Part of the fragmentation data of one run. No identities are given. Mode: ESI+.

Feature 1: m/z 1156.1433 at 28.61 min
606.6033 | 487 / 605.6001 | 999 / 339.3101 | 64 / 338.3064 | 313 / 269.3038 | 20
268.3008 | 118

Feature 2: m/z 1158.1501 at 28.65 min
1140.2134 | 46 / 1139.2159 | 53 / 607.6286 | 331 / 606.6566 | 999 / 605.7786 | 643
339.3566 | 31 / 338.3577 | 51

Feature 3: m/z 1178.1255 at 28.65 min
1178.1266 | 999 / 1160.1177 | 6 / 840.8281 | 9

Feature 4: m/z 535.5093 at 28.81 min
518.6973 | 28 / 517.8721 | 35 / 475.2663 | 38 / 448.3789 | 34 / 308.0635 | 135
307.2976 | 703 / 295.1640 | 313 / 293.3133 | 48 / 289.2985 | 406 / 281.2368 | 999
269.2952 | 143 / 264.1782 | 22 / 237.1938 | 228 / 233.2566 | 65 / 225.1587 | 446
221.2032 | 21 / 219.2492 | 161 / 209.2279 | 65 / 207.2624 | 99 / 205.2512 | 184
177.1149 | 81 / 175.1877 | 23 / 169.1664 | 165 / 165.1483 | 81 / 163.1463 | 83
155.1539 | 253 / 151.1475 | 91 / 149.1288 | 133 / 139.1700 | 36 / 137.0547 | 129
135.0717 | 294 / 127.0598 | 226 / 123.0992 | 122 / 121.1594 | 112 / 113.1370 | 87
111.1347 | 37

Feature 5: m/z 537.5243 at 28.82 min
520.0355 | 96 / 504.1956 | 33 / 308.3608 | 49 / 307.2444 | 57 / 297.2605 | 328
291.3109 | 39 / 290.3483 | 40 / 282.2562 | 95 / 281.2248 | 999 / 269.2579 | 50
263.2644 | 328 / 257.1994 | 46 / 253.1804 | 25 / 239.2413 | 173 / 225.2107 | 448
223.0376 | 21 / 219.2559 | 21 / 211.1608 | 30 / 207.1592 | 27 / 193.1179 | 22
183.1178 | 95 / 169.0752 | 208 / 167.1408 | 23 / 165.1953 | 44 / 163.0577 | 30
156.1665 | 20 / 155.1169 | 332 / 151.0834 | 80 / 149.1599 | 21 / 141.0672 | 209
137.1374 | 79 / 135.1553 | 30 / 127.0381 | 155 / 125.1689 | 39 / 123.0929 | 93
99.0400 | 136

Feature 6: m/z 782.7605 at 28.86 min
767.0432 | 66 / 765.7330 | 212 / 764.7078 | 193 / 747.7713 | 85 / 745.9599 | 85
739.6990 | 61 / 738.6202 | 50 / 724.6050 | 305 / 723.6390 | 733 / 702.6245 | 26
697.7611 | 36 / 667.3133 | 29 / 665.8572 | 395 / 664.5856 | 21 / 605.9787 | 33
603.7161 | 31 / 599.7240 | 112 / 560.6810 | 33 / 552.4828 | 30 / 551.5820 | 60
537.5843 | 919 / 523.4897 | 604 / 510.3882 | 81 / 509.5380 | 999 / 495.5011 | 29
481.4714 | 25 / 393.3381 | 20 / 379.1087 | 35 / 285.3294 | 34 / 203.1121 | 23
190.1315 | 29 / 173.1184 | 27

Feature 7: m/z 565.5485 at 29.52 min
547.5815 | 55 / 325.3992 | 183 / 310.1770 | 146 / 309.3210 | 999 / 308.3671 | 546
291.3412 | 382 / 283.3384 | 155 / 282.3399 | 382 / 267.3276 | 100 / 265.2985 | 89
264.3336 | 126 / 253.3163 | 370 / 251.8421 | 62 / 239.1855 | 257 / 225.2819 | 209
211.2290 | 57 / 206.2221 | 92 / 183.2063 | 181 / 181.2296 | 62 / 165.1541 | 75
155.1009 | 201 / 151.1284 | 184 / 141.1632 | 310 / 137.1781 | 136 / 136.1182 | 102
135.1066 | 108 / 127.0604 | 178 / 124.0932 | 75 / 123.1216 | 163 / 121.1567 | 67

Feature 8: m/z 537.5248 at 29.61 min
309.3518 | 53 / 297.2396 | 345 / 291.3549 | 34 / 281.1782 | 999 / 269.2545 | 37
263.3047 | 240 / 253.2624 | 58 / 239.2248 | 156 / 225.1714 | 306 / 183.0732 | 92
179.2109 | 22 / 169.1882 | 223 / 165.1783 | 28 / 155.1091 | 231 / 151.0689 | 27
141.0955 | 191 / 137.0488 | 64 / 127.0604 | 138 / 123.0907 | 99 / 113.0444 | 139
99.0353 | 173

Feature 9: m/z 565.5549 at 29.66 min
548.6187 | 66 / 543.9034 | 56 / 529.5032 | 28 / 506.8846 | 27 / 325.9937 | 46
325.3468 | 136 / 324.4014 | 84 / 310.2675 | 39 / 309.3652 | 999 / 297.3203 | 290
295.2902 | 39 / 292.2986 | 78 / 291.3392 | 226 / 282.3115 | 168 / 281.1838 | 367
280.2295 | 41 / 267.2312 | 45 / 265.3050 | 38 / 257.2453 | 110 / 253.3015 | 346
239.1263 | 223 / 236.2913 | 47 / 227.1893 | 30 / 226.1661 | 78 / 225.2557 | 281
210.9635 | 88 / 197.2340 | 162 / 183.1137 | 334 / 179.1884 | 46 / 169.1277 | 174
165.2034 | 82 / 155.0392 | 299 / 141.1263 | 294 / 137.1485 | 60 / 127.1347 | 135
113.0984 | 208

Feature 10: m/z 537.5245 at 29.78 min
529.8183 | 24 / 521.1439 | 49 / 519.9772 | 281 / 519.0093 | 22 / 505.2299 | 22
504.2610 | 29 / 502.2154 | 22 / 467.3241 | 28 / 455.5024 | 21 / 402.4777 | 22
358.9732 | 26 / 354.9875 | 30 / 309.3485 | 77 / 299.0782 | 46 / 282.0343 | 41
281.2040 | 999 / 263.2590 | 396 / 257.2008 | 79 / 254.3095 | 28 / 239.2398 | 187
225.1847 | 392 / 211.2306 | 22 / 207.1588 | 30 / 197.1437 | 21 / 193.1439 | 23
169.1806 | 116 / 155.1966 | 249 / 141.1449 | 204 / 137.1316 | 58 / 127.1337 | 205
123.1159 | 35 / 113.1540 | 98 / 99.0158 | 84

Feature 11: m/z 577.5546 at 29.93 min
569.2188 | 87 / 560.5031 | 87 / 559.5543 | 51 / 503.6718 | 110 / 339.3286 | 48
337.3778 | 51 / 323.3370 | 207 / 313.3630 | 461 / 293.3643 | 66 / 289.3174 | 127
281.2644 | 218 / 277.3137 | 118 / 266.3040 | 48 / 265.2552 | 999 / 247.2638 | 235
239.1439 | 628 / 237.2751 | 90 / 225.2193 | 114 / 221.2580 | 102 / 219.2781 | 78
197.2249 | 55 / 191.1626 | 44 / 183.1797 | 164 / 177.1914 | 85 / 169.1660 | 187
165.1621 | 127 / 155.1193 | 128 / 151.1324 | 92 / 149.1168 | 144 / 141.1728 | 75
137.0829 | 161 / 135.1813 | 180 / 127.1496 | 110 / 123.0859 | 163 / 121.0864 | 86
113.1362 | 82

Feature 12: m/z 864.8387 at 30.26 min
847.9531 | 628 / 846.6223 | 84 / 837.8643 | 29 / 828.5675 | 53 / 807.1818 | 74
804.7803 | 48 / 777.5231 | 31 / 759.6921 | 45 / 749.4393 | 48 / 732.9407 | 29
679.7662 | 104 / 679.1094 | 99 / 657.8049 | 135 / 656.6252 | 37 / 645.7992 | 21
630.4384 | 114 / 619.9219 | 21 / 613.3745 | 92 / 610.1931 | 24 / 607.6143 | 25
605.5156 | 40 / 591.6290 | 999 / 581.6896 | 23 / 580.7982 | 43 / 580.0004 | 79
577.6622 | 68 / 565.6176 | 442 / 563.5653 | 333 / 558.3638 | 63 / 557.4817 | 45
537.9459 | 87 / 535.6732 | 23 / 527.3900 | 50 / 341.4219 | 92 / 243.0836 | 29
208.0980 | 31

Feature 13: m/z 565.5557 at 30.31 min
548.4899 | 69 / 547.7767 | 21 / 327.3892 | 26 / 325.2893 | 138 / 310.3098 | 54
309.2707 | 999 / 298.1584 | 26 / 297.3103 | 376 / 291.3226 | 396 / 282.1817 | 45
281.2138 | 347 / 257.2846 | 68 / 253.2978 | 395 / 239.2256 | 137 / 235.2525 | 22
225.2365 | 128 / 221.2365 | 43 / 211.2108 | 98 / 207.2139 | 49 / 197.2137 | 137
183.1961 | 242 / 181.1239 | 27 / 169.1296 | 269 / 165.1529 | 28 / 155.0628 | 196
151.1248 | 66 / 141.1095 | 230 / 139.1788 | 40 / 137.1132 | 87 / 127.0145 | 191
125.0939 | 58 / 123.0590 | 45 / 113.1230 | 172

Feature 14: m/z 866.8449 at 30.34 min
849.8129 | 269 / 848.9724 | 170 / 809.5686 | 72 / 808.7219 | 241 / 807.7041 | 124
806.6907 | 86 / 782.6056 | 87 / 780.8542 | 179 / 779.7263 | 106 / 768.6643 | 43
749.2642 | 183 / 729.7118 | 59 / 691.2396 | 71 / 681.8051 | 145 / 659.6249 | 136
642.5773 | 44 / 611.9365 | 108 / 607.7775 | 70 / 599.5682 | 49 / 593.6416 | 822
592.8879 | 314 / 585.6962 | 182 / 581.5028 | 61 / 580.7262 | 113 / 579.5539 | 675
565.5601 | 999 / 555.7076 | 72 / 551.7645 | 49 / 538.6894 | 84 / 537.6624 | 94
520.7233 | 61 / 446.2344 | 51 / 371.3766 | 45 / 342.3756 | 144 / 281.1409 | 61
207.9625 | 111

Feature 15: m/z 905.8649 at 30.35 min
888.6879 | 297 / 887.4799 | 246 / 867.7558 | 631 / 848.6440 | 317 / 847.9226 | 126
846.0020 | 675 / 818.8095 | 514 / 817.9412 | 336 / 817.2985 | 455 / 670.9146 | 146
667.5684 | 290 / 653.4343 | 999 / 649.7370 | 277 / 624.3873 | 477 / 623.1889 | 166
621.5256 | 595 / 617.6346 | 531 / 607.8427 | 174 / 428.3921 | 427 / 419.0247 | 135
341.3397 | 447 / 281.0331 | 104

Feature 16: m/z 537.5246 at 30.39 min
520.0635 | 169 / 504.1711 | 52 / 299.1613 | 23 / 297.2286 | 332 / 282.0521 | 61
281.1710 | 999 / 264.1674 | 24 / 263.2985 | 294 / 257.2911 | 80 / 253.3021 | 42
239.1298 | 167 / 225.7861 | 28 / 225.1007 | 385 / 207.2008 | 32 / 183.1532 | 50
169.1489 | 156 / 165.1336 | 29 / 155.1339 | 297 / 153.1497 | 27 / 151.0902 | 67
141.1052 | 211 / 137.0052 | 93 / 127.0120 | 148 / 125.0846 | 28 / 123.0858 | 99
113.0934 | 88 / 99.1075 | 57

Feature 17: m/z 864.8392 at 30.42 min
864.8507 | 89 / 847.7501 | 225 / 846.9467 | 94 / 816.0551 | 62 / 807.0900 | 77
777.7086 | 101 / 766.8834 | 104 / 749.1884 | 54 / 680.6666 | 51 / 679.7952 | 62
617.5209 | 55 / 605.7082 | 33 / 593.3510 | 113 / 591.6671 | 999 / 590.7692 | 143
577.3809 | 114 / 565.6644 | 440 / 565.0288 | 28 / 563.5891 | 22 / 537.5689 | 59
535.7188 | 51 / 527.3088 | 24 / 342.2820 | 30

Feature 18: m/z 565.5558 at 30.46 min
326.9380 | 22 / 325.3234 | 237 / 309.2751 | 999 / 297.2409 | 447 / 291.3052 | 441
285.3443 | 52 / 281.2617 | 535 / 263.2942 | 80 / 257.1905 | 31 / 253.2519 | 539
239.1731 | 198 / 225.2003 | 146 / 221.2760 | 31 / 211.2363 | 66 / 207.0536 | 35
197.2083 | 238 / 183.1481 | 292 / 179.1871 | 31 / 169.0983 | 309 / 165.1849 | 79
155.0150 | 214 / 151.1738 | 37 / 141.1205 | 209 / 137.1418 | 51 / 127.0116 | 168
123.0895 | 70 / 113.1305 | 207

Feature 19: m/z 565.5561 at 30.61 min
548.5148 | 50 / 547.4869 | 33 / 530.3868 | 44 / 485.7300 | 26 / 437.2885 | 22
325.4023 | 137 / 314.0576 | 22 / 310.3149 | 24 / 309.2470 | 999 / 299.3085 | 21
297.3074 | 340 / 291.3000 | 433 / 281.2713 | 457 / 267.3207 | 40 / 253.3052 | 211
235.2196 | 57 / 221.1598 | 38 / 211.2104 | 84 / 207.2325 | 22 / 197.2213 | 121
183.1488 | 135 / 179.1968 | 21 / 169.1291 | 187 / 155.0811 | 222 / 151.0401 | 28
141.1491 | 150 / 137.0769 | 81 / 127.1092 | 105 / 112.9161 | 105

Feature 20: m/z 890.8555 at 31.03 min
873.8562 | 31 / 872.7133 | 43 / 853.6664 | 21 / 831.6395 | 21 / 830.7379 | 37
804.7067 | 333 / 803.6981 | 999 / 773.5518 | 27 / 772.8907 | 34 / 705.7189 | 20
639.3135 | 46 / 633.6359 | 32 / 607.7943 | 26 / 606.6918 | 47 / 605.6822 | 53
591.6614 | 26 / 533.1988 | 21 / 384.3650 | 25 / 383.3098 | 38

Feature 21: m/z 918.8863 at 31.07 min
913.2768 | 33 / 900.9827 | 101 / 868.1995 | 27 / 861.4809 | 23 / 858.6985 | 69
832.5924 | 88 / 831.5938 | 999 / 817.7453 | 26 / 806.7848 | 22 / 799.4564 | 23
787.6371 | 25 / 707.4534 | 45 / 667.5752 | 90 / 651.9448 | 21 / 459.1946 | 29

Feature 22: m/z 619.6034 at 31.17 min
391.4433 | 163 / 377.4132 | 108 / 364.1076 | 74 / 363.3843 | 999 / 345.4171 | 440
337.4073 | 83 / 335.3595 | 175 / 321.3668 | 91 / 309.3326 | 430 / 307.2858 | 281
293.3279 | 137 / 291.3549 | 167 / 289.2870 | 145 / 281.2114 | 328 / 275.3155 | 98
265.1931 | 96 / 253.2989 | 166 / 251.2817 | 78 / 237.2057 | 60 / 233.2288 | 73
225.2530 | 91 / 205.2407 | 85 / 197.2298 | 120 / 193.1890 | 93 / 191.1991 | 86
183.1530 | 166 / 177.1464 | 74 / 169.1864 | 140 / 165.1001 | 66 / 155.1924 | 161
151.1462 | 83 / 149.1432 | 80 / 141.1322 | 117 / 137.1299 | 84 / 135.0898 | 90
127.1160 | 67

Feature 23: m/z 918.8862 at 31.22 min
901.7480 | 54 / 868.6464 | 42 / 860.6670 | 28 / 859.6486 | 64 / 858.7789 | 106
837.3370 | 37 / 831.7438 | 999 / 820.6769 | 25 / 818.4618 | 31 / 817.7121 | 43
677.9821 | 22 / 667.6014 | 134 / 617.6095 | 25 / 610.5413 | 26 / 605.8162 | 79
598.5521 | 50 / 580.5105 | 63 / 559.3809 | 39 / 500.5534 | 21

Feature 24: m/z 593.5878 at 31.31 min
584.9766 | 79 / 576.6672 | 37 / 575.6951 | 98 / 535.4304 | 41 / 533.3339 | 41
353.4243 | 112 / 341.3085 | 29 / 309.2816 | 999 / 297.3547 | 109 / 295.1647 | 49
291.9647 | 43 / 291.3278 | 444 / 285.2859 | 105 / 281.2674 | 424 / 265.2037 | 39
253.2428 | 431 / 249.2613 | 29 / 239.2145 | 68 / 235.2204 | 22 / 225.2203 | 101
211.2500 | 175 / 207.1580 | 40 / 193.1902 | 38 / 183.2115 | 291 / 179.2224 | 43
169.1609 | 221 / 167.1617 | 24 / 165.1667 | 27 / 155.1272 | 231 / 153.1554 | 23
141.0606 | 196 / 137.0845 | 45 / 127.8387 | 25 / 127.0738 | 120 / 113.0818 | 185

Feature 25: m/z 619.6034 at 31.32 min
602.4205 | 80 / 601.5131 | 140 / 562.0497 | 75 / 559.4997 | 116 / 379.3582 | 219
373.4214 | 74 / 365.4291 | 64 / 363.3796 | 374 / 353.3036 | 127 / 351.3518 | 255
349.3966 | 164 / 345.4030 | 262 / 337.3513 | 274 / 323.3104 | 196 / 321.3909 | 125
309.3178 | 999 / 307.3815 | 470 / 293.3517 | 234 / 281.3082 | 339 / 279.8088 | 120
265.2227 | 87 / 263.2340 | 126 / 253.3145 | 259 / 247.0653 | 170 / 219.1547 | 93
211.2597 | 198 / 197.1539 | 337 / 193.1787 | 87 / 191.1020 | 88 / 179.1783 | 81
169.2039 | 260 / 155.0371 | 224 / 151.1378 | 87 / 141.0952 | 361 / 127.1592 | 159
113.0733 | 89

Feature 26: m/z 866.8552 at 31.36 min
850.2336 | 320 / 849.3040 | 394 / 848.6793 | 180 / 834.0092 | 208 / 831.6459 | 254
826.1808 | 254 / 819.3384 | 238 / 809.7470 | 291 / 808.6519 | 900 / 807.5073 | 507
806.6269 | 250 / 789.6614 | 423 / 780.6458 | 292 / 779.6255 | 329 / 769.5332 | 333
755.0424 | 252 / 751.3475 | 288 / 700.6601 | 227 / 691.9218 | 216 / 681.6779 | 966
662.4584 | 298 / 660.7165 | 182 / 659.7817 | 999 / 612.5877 | 295 / 607.7362 | 268
593.7755 | 737 / 589.6641 | 181 / 585.7106 | 219 / 580.7433 | 424 / 579.7110 | 807
578.7490 | 280 / 565.7241 | 689 / 564.6723 | 270 / 551.6095 | 206 / 474.5410 | 194
207.9717 | 911

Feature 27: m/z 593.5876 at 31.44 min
585.7174 | 104 / 584.9965 | 55 / 575.7331 | 172 / 565.7864 | 30 / 563.7795 | 57
558.5291 | 32 / 533.3853 | 32 / 532.1160 | 29 / 476.2587 | 24 / 475.5003 | 32
449.4931 | 32 / 380.7759 | 23 / 353.4297 | 104 / 337.3793 | 233 / 336.1297 | 23
310.3375 | 29 / 309.3352 | 999 / 297.2471 | 129 / 285.3406 | 122 / 267.2805 | 220
253.1655 | 550 / 249.3098 | 104 / 225.9329 | 32 / 221.2192 | 39 / 211.2366 | 255
207.2092 | 38 / 183.1306 | 433 / 169.9671 | 23 / 169.2106 | 395 / 165.1719 | 75
155.1777 | 314 / 153.1497 | 34 / 151.1123 | 41 / 141.1634 | 314 / 123.1208 | 60
113.1413 | 227

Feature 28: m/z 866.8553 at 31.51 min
858.3148 | 196 / 849.7946 | 248 / 848.6899 | 243 / 838.8886 | 83 / 809.6566 | 144
808.8139 | 386 / 807.8435 | 80 / 806.4570 | 93 / 788.7791 | 79 / 782.1249 | 182
780.6881 | 200 / 779.6429 | 730 / 775.6461 | 89 / 769.7770 | 88 / 768.9178 | 145
751.3809 | 95 / 749.3786 | 150 / 700.5966 | 139 / 682.7893 | 219 / 681.6698 | 999
659.7523 | 619 / 614.0453 | 117 / 611.5736 | 115 / 595.5246 | 76 / 594.7355 | 84
593.6965 | 337 / 580.8107 | 231 / 579.6254 | 532 / 566.8369 | 154 / 565.8404 | 353
551.6662 | 105 / 385.3489 | 88 / 350.4191 | 131 / 341.3744 | 115 / 262.0148 | 89
207.9329 | 373

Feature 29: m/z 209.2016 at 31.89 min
191.0706 | 657 / 182.1479 | 95 / 166.9829 | 404 / 149.0044 | 999 / 139.0869 | 142

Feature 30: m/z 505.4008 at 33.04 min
497.4875 | 115 / 496.8734 | 428 / 488.3669 | 999 / 487.3405 | 248 / 478.4656 | 92
475.3724 | 83 / 469.4278 | 268 / 463.2576 | 248 / 449.4547 | 84 / 446.2322 | 242
445.2209 | 339 / 435.3888 | 55 / 428.0102 | 49 / 425.3528 | 68 / 413.1383 | 70
391.4562 | 52 / 389.3018 | 135 / 388.2858 | 180 / 387.2134 | 133 / 384.9640 | 262
371.4184 | 71 / 357.2509 | 53 / 339.3117 | 77 / 331.3105 | 108 / 290.2467 | 53
273.2613 | 69 / 271.1976 | 51 / 269.0787 | 132 / 265.9899 | 82 / 254.0918 | 86
253.0857 | 134 / 221.1401 | 82 / 211.0320 | 76 / 175.2023 | 84 / 163.1697 | 55
119.1544 | 51

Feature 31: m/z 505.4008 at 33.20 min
497.3575 | 398 / 489.5175 | 263 / 488.3840 | 912 / 487.4546 | 999 / 470.3033 | 64
469.2504 | 200 / 465.2987 | 77 / 463.3523 | 247 / 459.6862 | 76 / 451.0067 | 108
449.5265 | 97 / 448.2881 | 183 / 447.3187 | 737 / 446.3003 | 117 / 445.4411 | 750
436.0641 | 102 / 427.4328 | 70 / 423.2063 | 70 / 393.3817 | 68 / 389.3389 | 105
387.3287 | 269 / 386.1855 | 235 / 385.2130 | 197 / 378.1269 | 65 / 367.1954 | 72
336.4161 | 145 / 329.3679 | 94 / 298.8592 | 64 / 283.2571 | 78 / 269.9083 | 68
253.0493 | 429 / 186.0972 | 73 / 185.1069 | 69 / 175.0291 | 73 / 174.0965 | 307
149.1151 | 83

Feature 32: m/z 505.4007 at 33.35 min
445.1944 | 748 / 343.1339 | 869 / 328.1892 | 709 / 254.2673 | 495 / 176.1712 | 419
137.0440 | 429 / 135.9665 | 492 / 121.0296 | 999 / 96.9090 | 519

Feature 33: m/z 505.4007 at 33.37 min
497.5990 | 97 / 496.5144 | 254 / 488.3780 | 607 / 487.3814 | 807 / 483.2712 | 155
469.5198 | 276 / 464.1972 | 84 / 463.2980 | 132 / 450.7611 | 100 / 448.1495 | 150
447.1737 | 678 / 445.8824 | 124 / 445.2434 | 999 / 438.4845 | 125 / 409.2709 | 130
407.8621 | 82 / 405.4943 | 129 / 390.4239 | 161 / 389.0470 | 213 / 388.2451 | 178
387.2738 | 906 / 385.0437 | 250 / 379.0956 | 227 / 376.2670 | 122 / 375.4067 | 124
357.2486 | 158 / 351.3158 | 115 / 333.4051 | 175 / 329.1356 | 99 / 320.9636 | 115
284.1119 | 97 / 280.9803 | 117 / 270.9637 | 149 / 268.9925 | 178 / 254.0776 | 127
227.9115 | 83

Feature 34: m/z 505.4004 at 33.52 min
503.8607 | 523 / 445.3489 | 601 / 411.1104 | 631 / 343.1294 | 999 / 317.3503 | 707
147.1617 | 542 / 121.0284 | 971

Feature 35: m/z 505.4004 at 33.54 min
497.4342 | 167 / 496.6504 | 158 / 489.4085 | 131 / 488.4599 | 999 / 487.5260 | 957
482.4052 | 206 / 480.3094 | 267 / 468.0836 | 168 / 463.1813 | 169 / 462.3805 | 114
450.3856 | 147 / 449.3182 | 145 / 448.4505 | 627 / 447.3084 | 496 / 446.4180 | 104
445.1683 | 562 / 436.9513 | 278 / 434.3135 | 147 / 419.3106 | 203 / 389.1819 | 466
388.3023 | 270 / 387.2129 | 688 / 385.3328 | 188 / 378.3678 | 169 / 371.1467 | 259
365.3336 | 269 / 362.2654 | 244 / 360.6567 | 202 / 337.1390 | 132 / 324.2162 | 111
263.2619 | 121 / 253.2432 | 285 / 239.2141 | 113 / 221.0179 | 131 / 163.1850 | 105
136.9189 | 122

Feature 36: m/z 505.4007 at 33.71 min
496.7760 | 488 / 489.5023 | 73 / 488.4095 | 926 / 487.5568 | 999 / 469.5552 | 190
464.1323 | 61 / 463.3590 | 128 / 462.2471 | 119 / 448.1235 | 169 / 447.2064 | 731
446.2371 | 119 / 445.3883 | 403 / 435.3112 | 129 / 433.3193 | 84 / 430.2577 | 104
407.2853 | 91 / 390.3076 | 145 / 389.1340 | 207 / 388.2000 | 315 / 387.3262 | 98
385.4329 | 162 / 379.3239 | 99 / 357.4424 | 83 / 334.3037 | 77 / 325.0137 | 109
323.2621 | 68 / 318.0864 | 78 / 300.9392 | 89 / 275.2684 | 73 / 269.0759 | 114
267.1428 | 74 / 236.8128 | 65 / 226.9165 | 60 / 193.0348 | 77 / 167.1274 | 79
159.0820 | 70

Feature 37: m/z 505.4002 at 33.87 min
497.4693 | 234 / 496.6839 | 192 / 488.4315 | 999 / 487.5819 | 590 / 486.9651 | 316
478.4946 | 129 / 472.6838 | 131 / 469.3409 | 160 / 463.1786 | 598 / 462.4566 | 109
457.4716 | 121 / 448.4172 | 200 / 447.3837 | 689 / 446.3757 | 607 / 445.2883 | 622
443.0362 | 123 / 428.4566 | 102 / 424.1993 | 105 / 420.9108 | 169 / 389.2080 | 99
379.2678 | 165 / 378.2531 | 164 / 371.2052 | 153 / 341.2767 | 128 / 333.1340 | 126
329.1909 | 75 / 319.8976 | 86 / 308.9431 | 78 / 275.2700 | 138 / 272.8452 | 89
269.1650 | 288 / 266.1470 | 265 / 227.2016 | 86 / 191.0662 | 90 / 175.1204 | 116
147.0479 | 118

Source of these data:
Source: Homo sapiens
Instrument: LTQ Orbitrap Velos
This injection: material: cultured cells (lipid extract); method: positive ion mode lipidomics, LC-MS/MS; strain: HEK293T cell line; genotype: empty vector control
Data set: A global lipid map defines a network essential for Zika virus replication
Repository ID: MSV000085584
